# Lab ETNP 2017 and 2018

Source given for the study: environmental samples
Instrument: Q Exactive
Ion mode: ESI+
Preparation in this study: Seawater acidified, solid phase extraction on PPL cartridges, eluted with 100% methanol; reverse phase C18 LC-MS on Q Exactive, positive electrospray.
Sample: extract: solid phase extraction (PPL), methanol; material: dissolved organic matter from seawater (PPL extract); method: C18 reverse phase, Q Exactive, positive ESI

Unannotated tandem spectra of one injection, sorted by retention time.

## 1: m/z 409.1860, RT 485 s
# Peak m/z|rel. int.
257.1169|195
271.1335|214
285.1488|234
299.1282|213
313.1437|190
317.1392|180
331.1532|222
377.1599|223
391.1728|192
409.1900|1000

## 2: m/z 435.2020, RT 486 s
# Peak m/z|rel. int.
109.0650|698
187.1120|670
279.1375|705
283.1324|673
297.1495|794
311.1661|771
325.1442|749
357.1701|846
403.1790|925
417.1906|1000

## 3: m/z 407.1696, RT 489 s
# Peak m/z|rel. int.
107.0855|94
171.1176|97
241.1227|93
269.1219|96
269.1524|118
297.1488|104
311.1642|116
329.1750|178
375.1420|109
407.1676|1000

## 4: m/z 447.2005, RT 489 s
# Peak m/z|rel. int.
83.0493|570
95.0495|563
107.0858|557
109.0650|625
119.0859|759
123.0808|554
133.1014|564
267.1394|595
415.1754|1000
429.1919|782

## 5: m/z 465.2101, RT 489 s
# Peak m/z|rel. int.
107.0858|997
119.0856|943
121.1013|827
133.1015|805
145.1013|1000
157.1013|891
173.0967|780
199.1121|765
337.1431|791
355.1546|836

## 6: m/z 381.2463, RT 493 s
# Peak m/z|rel. int.
81.0702|141
93.0701|147
95.0857|116
105.0700|108
107.0858|99
121.0650|93
121.1014|144
133.1014|124
177.1277|148
381.2465|1000

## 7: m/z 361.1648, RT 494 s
# Peak m/z|rel. int.
223.1121|137
255.1391|158
283.1337|176
283.1696|245
301.1442|159
301.1804|155
315.1586|138
343.1544|151
343.1890|169
361.1626|1000

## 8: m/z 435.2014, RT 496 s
# Peak m/z|rel. int.
109.0650|630
119.0858|626
145.1013|634
225.1278|585
227.1074|597
283.1329|627
297.1489|856
325.1436|626
357.1700|1000
417.1847|803

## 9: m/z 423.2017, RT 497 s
# Peak m/z|rel. int.
109.0651|378
285.1496|328
299.1656|357
313.1444|343
327.1595|352
345.1700|388
373.1645|337
387.1802|323
391.1754|309
423.2053|1000

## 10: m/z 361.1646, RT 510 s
# Peak m/z|rel. int.
241.1226|153
269.1545|153
283.1332|162
283.1695|141
301.1440|157
311.1648|127
329.1751|159
343.1542|140
343.1916|165
361.1625|1000

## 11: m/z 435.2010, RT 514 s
# Peak m/z|rel. int.
81.0699|72
95.0858|80
107.0858|72
115.0574|116
133.1014|72
199.1122|76
297.1487|137
315.1596|89
403.1764|93
435.2054|1000

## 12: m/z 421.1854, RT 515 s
# Peak m/z|rel. int.
119.0854|86
135.0802|90
213.1264|83
241.1217|88
297.1464|90
325.1786|88
343.1525|93
343.1882|102
389.1535|111
421.1814|1000

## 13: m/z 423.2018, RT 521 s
# Peak m/z|rel. int.
107.0857|870
119.0857|806
157.1018|792
189.0918|779
211.1121|814
285.1488|1000
313.1423|847
327.1590|809
345.1707|958
391.1759|971

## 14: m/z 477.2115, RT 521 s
# Peak m/z|rel. int.
83.0495|81
95.0494|83
95.0856|109
107.0856|110
109.0651|79
119.0860|80
145.1015|98
203.1066|79
459.2424|95
477.2163|1000

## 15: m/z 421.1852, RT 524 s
# Peak m/z|rel. int.
107.0855|103
119.0854|106
145.1010|105
171.1166|111
189.0901|103
241.1218|104
262.2536|141
283.1334|106
389.1579|104
421.1825|1000

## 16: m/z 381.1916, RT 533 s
# Peak m/z|rel. int.
187.1116|91
201.0913|96
229.1222|85
261.1476|87
271.1348|105
275.1299|97
289.1451|127
303.1593|100
349.1685|92
381.1890|1000

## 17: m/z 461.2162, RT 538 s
# Peak m/z|rel. int.
95.0857|748
105.0700|790
109.0649|895
121.1013|1000
133.1014|853
143.0859|743
159.1173|742
161.0964|746
173.0964|851
383.1843|662

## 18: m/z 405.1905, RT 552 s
# Peak m/z|rel. int.
119.0857|102
121.1012|106
225.1273|88
253.1224|99
285.1487|93
313.1436|91
327.1955|88
373.1624|96
387.2175|113
405.1883|1000

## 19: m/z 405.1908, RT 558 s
# Peak m/z|rel. int.
121.1012|102
133.1011|89
175.1115|85
183.1170|91
199.1120|100
267.1368|90
327.1968|95
373.1623|104
387.2199|109
405.1884|1000

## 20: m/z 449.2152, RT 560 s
# Peak m/z|rel. int.
95.0494|685
107.0857|922
119.0856|705
121.1013|733
123.0808|704
133.1017|832
145.1010|755
203.1066|705
339.1611|779
417.1909|1000

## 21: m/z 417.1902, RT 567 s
# Peak m/z|rel. int.
95.0851|105
105.0696|97
119.0857|131
121.1005|97
133.1011|138
161.0962|167
173.0952|107
193.1215|88
211.1318|213
417.1847|1000

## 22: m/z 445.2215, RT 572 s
# Peak m/z|rel. int.
95.0492|1000
95.0856|904
119.0859|765
121.1016|902
133.1015|938
145.1014|814
159.0806|712
159.1173|836
161.0963|714
187.1120|695

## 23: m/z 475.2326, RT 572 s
# Peak m/z|rel. int.
95.0859|160
107.0857|148
109.0650|137
119.0857|106
121.1015|153
123.0805|107
133.1012|153
145.1015|132
173.0962|137
475.2387|1000

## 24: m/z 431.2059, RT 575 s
# Peak m/z|rel. int.
95.0856|107
107.0855|86
121.0646|93
133.0648|100
133.1013|111
145.1015|96
159.1170|93
399.1799|91
413.2379|121
431.2040|1000

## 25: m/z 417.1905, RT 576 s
# Peak m/z|rel. int.
95.0857|92
107.0857|109
109.0650|110
119.0858|118
145.1013|106
159.1172|90
171.1172|111
339.1960|101
399.2173|97
417.1888|1000

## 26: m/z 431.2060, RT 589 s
# Peak m/z|rel. int.
95.0490|102
105.0696|99
107.0854|116
109.0647|93
109.1010|116
133.1009|118
145.1008|109
173.0959|113
399.1799|93
431.2016|1000

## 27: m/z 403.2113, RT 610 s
# Peak m/z|rel. int.
95.0857|122
107.0854|131
119.0856|127
145.1011|105
147.0803|118
149.0963|114
159.1173|117
197.1326|104
371.1836|121
403.2090|1000

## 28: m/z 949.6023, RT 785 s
# Peak m/z|rel. int.
198.9650|38
270.9861|165
288.9974|46
299.1964|49
329.0286|259
555.2213|30
581.2369|224
695.3788|308
721.3950|43
949.6027|1000

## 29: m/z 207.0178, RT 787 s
# Peak m/z|rel. int.
115.9644|1000
116.9722|89
133.9749|465
138.9801|21
156.9910|104
165.1139|21
165.9914|86
184.0020|149
207.0183|21

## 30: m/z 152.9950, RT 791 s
# Peak m/z|rel. int.
88.0045|145
88.9525|180
89.0021|1000
98.0075|563
100.0144|382
111.9685|656
112.0181|373
117.9597|277
129.9791|322
135.9703|171

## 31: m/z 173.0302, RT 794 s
# Peak m/z|rel. int.
90.9034|48
97.0077|28
99.0034|116
122.0194|613
131.9300|31
132.0038|139
145.0355|30
149.9406|131
150.0144|1000
173.0304|54
